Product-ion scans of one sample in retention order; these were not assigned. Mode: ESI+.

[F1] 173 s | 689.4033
337.1686   5
353.1652   4
355.1803   68
356.1834   15
357.1960   100
358.1991   22
359.2083   7

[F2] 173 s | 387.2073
93.0437   6
105.0427   5
107.0591   4
109.0364   4
133.0413   5
143.0630   7
145.0795   4
157.0822   4
159.0973   4
169.0820   6
185.0751   4
195.0950   4
199.0525   3
285.1815   4
325.2055   5
327.1233   4
339.1829   6
355.1479   4
355.1766   5
359.1780   6
385.1907   23
387.2077   100

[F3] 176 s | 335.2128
105.0448   93
107.0599   51
119.0615   90
131.0619   55
133.0785   60
137.0746   52
143.0643   77
145.0793   90
147.0604   54
147.0951   68
149.0751   100
155.0643   48
157.0816   88
159.0968   83
161.0768   51
169.0811   72
171.0992   49
175.0937   68
183.0988   57
185.1141   52
187.0948   59
317.2006   49

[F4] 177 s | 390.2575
107.0595   45
119.0611   47
121.0763   47
131.0635   96
133.0774   57
143.0645   85
145.0790   47
149.0750   59
157.0806   78
159.0956   52
161.0758   50
163.0555   66
164.0898   47
169.0809   46
171.0995   46
173.0779   48
209.1179   46
215.0922   48
227.1289   51
354.2360   69
387.2056   75
388.2108   100

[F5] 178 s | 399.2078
115.9343   2
119.0606   1
121.0759   1
133.9464   1
145.0800   1
147.0579   1
157.0818   1
159.0965   2
161.1096   1
183.0972   1
202.0768   1
213.1126   1
245.0682   1
303.1489   2
311.0866   1
339.1841   25
340.1896   6
341.1689   1
357.1963   2
371.1761   2
397.1897   2
399.2076   100

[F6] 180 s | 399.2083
109.0742   3
115.9333   8
133.0791   3
143.0638   2
159.0999   8
175.0912   3
197.1146   3
242.0851   3
337.1692   10
339.1844   31
340.1875   9
341.1646   12
341.1982   9
343.1804   3
355.1801   3
357.1955   4
358.1950   3
369.1983   20
370.1933   4
373.1708   3
397.1899   6
399.2076   100

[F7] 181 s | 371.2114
109.0412   2
117.0454   2
133.0824   3
145.0802   5
207.0979   3
213.1115   3
219.0835   3
313.1295   2
327.1843   3
335.1518   2
339.1867   12
340.1912   2
341.1656   4
343.1752   3
353.1665   11
353.9471   2
354.1789   2
355.1808   6
369.1591   6
369.1955   4
369.3181   2
371.2101   100

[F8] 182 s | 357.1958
105.0427   8
119.0624   8
131.0618   5
133.0806   5
143.0628   8
145.0801   6
155.0655   6
157.0820   6
159.0975   6
168.0771   4
171.0993   5
181.0829   5
183.0986   10
185.1129   5
197.1156   5
215.1249   4
281.1803   6
339.1840   91
340.1876   18
341.1973   11
355.1814   32
357.1945   100

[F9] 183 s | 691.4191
339.1844   16
340.1884   5
355.1803   26
356.1842   6
357.1960   100
358.1990   23
359.2103   16

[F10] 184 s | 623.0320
269.9245   4
289.9332   5
331.9446   9
351.9524   7
393.9642   17
395.9604   4
413.9711   12
415.9660   9
455.9837   15
457.9778   4
475.9903   17
477.9860   30
540.0040   80
541.0065   9
558.0153   25
623.0319   100

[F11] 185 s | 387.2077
107.0593   3
145.0817   4
147.0904   2
149.0733   2
159.0955   2
183.0994   2
201.0745   3
243.0469   6
313.1628   2
337.1691   3
341.1302   4
341.1767   3
355.1449   3
355.1808   3
369.1597   2
369.1939   6
370.1648   2
370.1972   3
371.2077   2
385.1549   6
385.1926   21
387.2073   100

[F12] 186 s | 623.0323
289.9333   5
290.9172   4
331.9456   10
351.9518   7
353.9479   4
393.9651   17
413.9718   10
415.9673   10
455.9846   15
457.9800   5
475.9908   17
477.9860   31
478.9857   4
540.0048   81
541.0057   8
558.0157   25
623.0327   100

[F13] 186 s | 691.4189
339.1856   8
355.1801   54
356.1829   18
357.1957   100
358.1989   21
359.1771   6
359.2099   10
369.1620   5
371.1749   5
373.1912   5
387.2088   5
399.2101   5

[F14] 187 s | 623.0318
289.9310   5
331.9448   7
351.9515   6
393.9649   16
413.9715   10
415.9663   11
455.9831   14
457.9805   5
475.9903   15
477.9854   28
478.9861   5
540.0044   80
541.0076   9
558.0146   27
623.0321   100

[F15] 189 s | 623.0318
289.9310   6
290.9164   4
331.9443   9
351.9521   7
353.9466   4
393.9636   19
395.9611   4
413.9730   12
415.9665   11
455.9824   17
457.9788   6
475.9910   20
477.9859   32
478.9870   4
540.0040   79
541.0070   10
558.0156   26
623.0313   100

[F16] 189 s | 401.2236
143.0635   1
145.0807   1
303.1447   1
339.1484   1
339.1826   3
340.1881   1
341.1998   6
342.2031   1
399.2077   14
401.2232   100

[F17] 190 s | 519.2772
120.0569   100
121.0604   12
140.0313   83
141.0326   5
142.0252   4
157.0593   75
158.0605   6
159.0575   3
267.1371   39
268.1366   5
295.1375   5
304.1391   39
305.1389   8
451.2142   6

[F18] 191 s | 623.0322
289.9316   4
331.9444   7
351.9524   5
353.9475   4
393.9651   16
413.9721   11
415.9670   8
455.9839   14
457.9786   5
475.9902   16
477.9862   27
540.0049   74
541.0068   8
558.0151   23
623.0320   100

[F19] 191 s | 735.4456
339.1830   7
355.1798   19
356.1832   5
357.1951   79
358.1989   28
359.2121   14
360.2139   5
361.2282   10
371.1728   6
373.1923   20
385.1914   100
386.1960   26
387.1998   9
399.1655   5
399.2086   28
400.2125   6
401.1812   7
401.2238   76
402.2277   25
403.2374   5
413.1887   6
415.2047   10

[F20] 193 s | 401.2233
105.0447   3
115.9358   4
133.0793   5
133.9467   6
135.0603   2
145.0790   6
181.0828   3
199.1317   3
237.1473   4
303.1383   2
339.1845   12
340.1795   2
341.1991   9
343.2136   6
355.1839   3
357.1964   5
358.2015   4
383.1737   12
384.1805   2
385.1897   4
399.2083   53
401.2230   100

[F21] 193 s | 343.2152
93.0424   11
105.0433   8
107.0588   10
119.0609   8
121.0771   9
131.0643   9
133.0769   10
135.0966   8
137.9993   43
143.0646   8
145.0778   8
147.0956   11
157.0786   8
159.0962   18
169.0832   11
183.0983   9
195.1002   9
211.1340   9
225.1127   8
285.1717   9
341.2007   20
343.2153   100

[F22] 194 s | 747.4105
355.1801   6
357.1977   5
371.1729   6
373.1911   9
385.1917   100
386.1945   24
387.2038   9
397.1912   5
399.2079   9
401.2231   10
413.1874   11
415.2026   8

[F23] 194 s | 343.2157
105.0446   10
107.0581   7
109.0744   7
119.0615   11
133.0793   8
135.0569   6
143.0643   6
145.0800   7
147.0962   7
149.0755   6
157.0823   9
159.0598   6
159.0961   6
161.0772   8
169.0817   7
171.0968   8
177.1446   6
195.0994   6
267.1968   9
325.2019   10
341.1988   23
343.2152   100

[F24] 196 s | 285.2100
91.0268   24
93.0434   35
105.0443   98
119.0611   62
121.0777   66
131.0628   55
133.0787   72
143.0634   47
145.0791   74
147.0959   47
155.0651   37
157.0825   49
159.0963   100
169.0815   29
171.0972   50
173.1145   39
183.0981   41
187.1286   22
197.1151   42
211.1338   41
213.1486   24
285.2123   26

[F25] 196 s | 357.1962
105.0439   6
119.0618   9
133.0783   7
143.0641   12
145.0795   13
147.0950   9
155.0653   10
157.0794   10
159.0611   6
159.0969   9
168.0732   7
169.0833   7
171.0996   8
181.0822   9
183.0973   10
195.0988   13
197.1140   7
209.1199   9
251.1652   6
339.1883   10
355.1797   58
357.1960   100

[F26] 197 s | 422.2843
109.0741   11
119.0610   6
133.0780   8
145.0433   7
145.0813   10
147.0963   9
169.0818   7
171.0996   8
177.0729   9
181.0667   19
183.0841   24
189.1105   10
203.1275   6
233.1410   7
239.1686   7
257.1443   7
265.1342   7
299.1946   7
317.1686   7
317.2008   10
357.1970   6
422.2855   100

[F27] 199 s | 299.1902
93.0435   35
105.0438   52
107.0583   48
119.0614   45
121.0776   28
131.0631   51
133.0786   29
143.0643   47
145.0795   100
147.0955   33
149.0761   44
155.0664   33
156.0718   32
157.0807   78
159.0971   31
161.0745   33
169.0814   35
171.0975   48
175.0946   32
183.0990   35
197.1141   29
223.1339   30

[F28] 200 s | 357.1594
145.0799   3
257.1415   5
297.1355   100
298.1386   14
355.1801   6
357.1591   78

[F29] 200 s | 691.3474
297.1359   20
298.1387   4
355.1799   5
357.1594   100
358.1630   23

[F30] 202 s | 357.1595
105.0434   7
131.0629   4
135.0590   4
143.0638   4
145.0797   6
155.0646   6
157.0805   6
159.0968   5
161.0758   4
169.0818   5
171.0982   6
181.0830   4
183.0979   6
195.1003   5
197.0796   4
197.1156   7
211.1323   4
257.1402   4
297.1348   100
298.1393   14
355.1787   25
357.1595   73

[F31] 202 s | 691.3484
297.1357   22
298.1383   6
339.1819   4
341.1982   3
343.2179   4
353.1615   5
355.1797   32
356.1846   8
357.1600   100
357.1913   30
358.1628   24
359.1653   4
359.2103   13
373.1917   8
385.1929   9
386.1922   5
689.4008   4

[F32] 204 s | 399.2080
91.0268   2
107.0613   4
115.9344   3
119.0612   2
133.0793   2
145.0778   2
147.0982   2
159.0598   3
195.1025   2
197.1156   3
297.1341   3
337.1741   5
339.1840   33
340.1865   7
341.1986   18
342.2099   3
357.1598   3
357.2061   3
379.1752   3
381.1978   5
397.1913   9
399.2077   100

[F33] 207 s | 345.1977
105.0439   36
133.0787   31
143.0633   38
145.0802   47
155.0644   33
157.0810   50
159.0607   50
159.0965   49
161.0756   39
169.0815   100
171.0970   38
173.0767   37
183.0991   54
187.0939   53
197.1149   46
211.0966   31
211.1337   32
239.1654   42
249.1505   44
267.1617   70
285.1743   87
343.2151   53

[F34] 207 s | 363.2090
119.0614   30
131.0628   34
133.0785   33
145.0796   35
155.0649   33
157.0807   39
159.0599   49
159.0965   45
169.0819   97
171.0975   32
173.0774   37
183.0981   51
185.0782   28
187.0934   61
197.1152   48
211.1320   43
213.1116   31
239.1294   33
239.1650   64
249.1502   50
267.1621   93
285.1738   100

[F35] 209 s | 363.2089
105.0438   42
119.0613   45
133.0785   33
145.0800   47
157.0801   55
159.0607   38
159.0968   57
169.0817   100
173.0768   42
183.0978   57
187.0942   48
195.0999   38
197.1149   45
201.1095   34
211.1327   46
213.1110   32
221.1183   31
239.1260   31
239.1655   53
249.1500   45
267.1616   92
285.1739   80

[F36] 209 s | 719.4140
339.1865   4
341.1975   5
343.2148   10
345.2308   6
355.1790   9
357.1955   30
358.1987   7
359.2082   3
385.1924   100
386.1958   22
387.2063   13
389.2213   4
397.1945   4
399.2089   12
403.2422   4

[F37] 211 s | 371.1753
100.9446   4
105.0436   3
119.0621   4
137.0741   3
143.0628   3
145.0784   7
147.0607   3
147.0935   3
149.0757   3
157.0826   3
159.0947   3
185.1137   3
197.1140   5
247.9176   3
313.1310   3
327.1520   3
329.1588   5
355.1805   6
355.9536   3
369.1577   3
369.1950   10
371.1743   100

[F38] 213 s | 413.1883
351.1474   10
353.1642   79
354.1673   17
355.1761   4
371.1709   5
411.1725   9
413.1877   100

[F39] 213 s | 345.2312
107.0613   10
119.0611   12
121.0771   12
131.0618   23
133.0788   14
135.0964   10
145.0798   21
155.0636   12
157.0802   20
159.0603   17
159.0956   20
169.0809   16
171.1001   13
173.0765   10
183.0984   17
185.1126   11
197.1143   12
211.1308   16
267.1633   11
285.1752   11
343.2168   53
345.2317   100

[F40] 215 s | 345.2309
105.0440   23
107.0594   24
119.0623   25
121.0767   19
131.0631   23
133.0782   23
143.0635   20
145.0810   25
157.0804   26
159.0605   18
159.0967   39
169.0804   19
173.1143   18
183.0980   21
185.1148   23
187.0933   16
197.1178   21
209.1192   16
285.1748   20
285.2139   16
343.2178   100
345.2312   79

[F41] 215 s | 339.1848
93.0437   5
107.0601   5
119.0617   5
121.0775   4
133.0781   4
135.0590   5
137.0729   9
149.0745   13
165.0715   100
166.0747   8
175.0927   5
177.0736   10
189.0724   12
190.0785   4
191.0905   6
203.0903   31
205.1052   6
217.1078   5
273.1736   5
283.1574   14
301.1670   10
339.1840   12

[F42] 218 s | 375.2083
105.0445   26
117.0457   26
119.0610   23
131.0617   29
133.0785   49
143.0646   29
145.0793   24
155.0655   21
157.0812   32
159.0961   27
163.0557   20
169.0810   28
175.0919   42
181.0817   29
183.0995   22
185.1148   20
195.0995   30
211.1323   36
251.1677   21
297.1729   28
373.1907   100
375.2035   24

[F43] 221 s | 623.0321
289.9331   5
331.9452   8
351.9520   5
353.9471   4
393.9640   16
413.9709   9
415.9677   9
455.9829   13
457.9790   4
475.9903   17
477.9857   29
540.0041   76
541.0074   8
558.0155   25
623.0316   100

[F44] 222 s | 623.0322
289.9326   4
331.9451   7
351.9525   6
393.9647   14
413.9707   8
415.9668   9
455.9825   13
457.9791   4
475.9897   15
477.9863   25
540.0042   73
541.0089   8
558.0150   24
623.0316   100

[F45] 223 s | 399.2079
115.9347   1
119.0613   1
133.0785   1
145.0786   2
159.0968   2
169.0809   1
171.0987   1
173.1153   1
195.1011   1
197.1160   1
319.1577   3
337.1691   4
339.1827   29
340.1880   5
341.1979   7
353.1969   1
357.1938   1
379.1818   4
381.1965   2
383.2043   1
397.1914   18
399.2080   100

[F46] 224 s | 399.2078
119.0636   1
133.0776   2
157.0798   1
169.0813   1
171.0976   2
197.1133   1
209.1167   1
243.1205   1
319.1533   1
321.1723   2
337.1680   9
338.1728   2
339.1849   28
340.1864   5
341.1985   3
353.1979   3
357.1948   2
379.1803   3
381.1945   2
383.2153   3
397.1931   28
399.2071   100

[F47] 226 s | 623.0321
289.9327   5
331.9448   9
351.9522   6
393.9648   16
413.9714   12
415.9679   9
455.9826   13
457.9795   4
475.9905   14
477.9862   28
540.0038   75
541.0068   8
558.0154   25
623.0319   100

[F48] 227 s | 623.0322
289.9320   6
290.9172   4
331.9435   9
351.9527   6
353.9481   4
393.9642   16
413.9713   12
415.9677   11
455.9839   16
457.9789   5
475.9894   18
477.9860   29
540.0045   83
541.0071   9
558.0154   28
623.0319   100

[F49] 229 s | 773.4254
319.1573   5
337.1696   4
379.1810   9
381.1966   4
397.1924   100
398.1956   25
399.2073   44
400.2117   10
401.2229   9

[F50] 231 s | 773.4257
339.1862   3
379.1807   4
381.1971   6
397.1924   37
398.1960   10
399.2082   100
400.2114   23
401.2201   7

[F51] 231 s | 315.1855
93.0421   63
105.0442   100
107.0600   88
119.0612   97
121.0776   59
131.0622   83
133.0779   96
135.0585   49
143.0639   88
145.0799   100
147.0606   55
147.0953   78
155.0649   59
157.0807   96
159.0967   96
161.0772   69
169.0818   67
171.0973   74
173.1134   60
183.0989   53
185.1146   54
197.1149   49

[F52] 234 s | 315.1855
91.0267   29
93.0426   30
105.0441   55
107.0602   49
117.0456   34
119.0616   86
129.0465   32
131.0625   62
133.0783   64
142.0557   31
143.0637   100
145.0796   78
147.0589   39
156.0727   29
157.0807   93
159.0968   58
169.0816   45
171.0980   67
185.1145   54
195.0992   39
213.1120   39
269.1779   40

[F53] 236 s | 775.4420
381.1965   4
397.1923   12
398.1959   4
399.2079   100
400.2114   26
401.2210   9

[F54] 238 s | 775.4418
321.1736   6
339.1855   4
381.1970   11
397.1920   5
399.2080   100
400.2115   27
401.2215   10

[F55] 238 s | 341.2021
105.0436   15
107.0614   11
119.0623   10
129.0469   15
130.0614   11
131.0636   19
143.0647   12
145.0795   12
155.0641   12
157.0812   17
159.0968   12
169.0822   19
171.0993   11
182.0885   11
183.1002   21
185.1146   13
193.0854   13
195.0996   11
197.1150   18
221.1160   11
339.1837   100
341.2000   73

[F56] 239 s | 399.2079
105.0433   4
107.0588   4
119.0618   5
131.0637   4
133.0781   4
143.0634   4
145.0799   4
157.0803   5
159.0956   3
169.0816   4
197.1167   6
253.1818   3
321.1728   35
322.1756   6
337.1677   12
339.1847   24
340.1878   5
341.1982   8
381.1969   37
382.1994   7
397.1900   10
399.2077   100

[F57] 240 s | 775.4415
321.1730   5
337.1691   3
339.1837   3
381.1974   10
382.1992   4
385.1925   11
389.2231   4
397.1925   13
398.1970   3
399.2074   100
400.2119   25
401.2211   12
403.2401   6

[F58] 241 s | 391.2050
93.0436   11
105.0436   16
119.0610   14
131.0625   24
133.0779   16
143.0636   13
145.0790   18
147.0607   9
147.0944   10
155.0647   12
157.0805   27
159.0600   15
159.0957   17
169.0815   14
181.0835   18
183.0986   19
195.0998   20
197.1149   16
209.1154   17
251.1652   15
297.1727   18
389.2241   100

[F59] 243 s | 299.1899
105.0442   84
107.0600   48
119.0611   75
129.0462   56
131.0642   69
133.0787   78
143.0634   100
145.0796   92
147.0968   49
155.0652   53
157.0821   76
159.0963   96
169.0814   62
171.0980   62
181.0838   49
183.0982   100
185.1134   54
195.0989   50
197.1162   66
211.1324   52
253.1805   67
299.1884   79

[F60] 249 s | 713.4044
339.1847   100
340.1879   22
341.1949   4
397.1927   41
398.1958   10
399.2073   9

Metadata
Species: Sarcophyton glaucum
Instrument: maXis
Study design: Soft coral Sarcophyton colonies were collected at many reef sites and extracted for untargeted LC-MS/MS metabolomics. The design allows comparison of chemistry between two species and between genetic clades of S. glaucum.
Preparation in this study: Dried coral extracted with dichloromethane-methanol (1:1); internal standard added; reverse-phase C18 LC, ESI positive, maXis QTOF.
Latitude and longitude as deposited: 7.18 N, 134.36 E
Material: soft coral tissue, dried
Extract: dichloromethane-methanol (1:1)
Genotype: clade F
Method: C18 reverse phase, ESI positive, maXis
Title: Sarcophyton coral samples from Palau
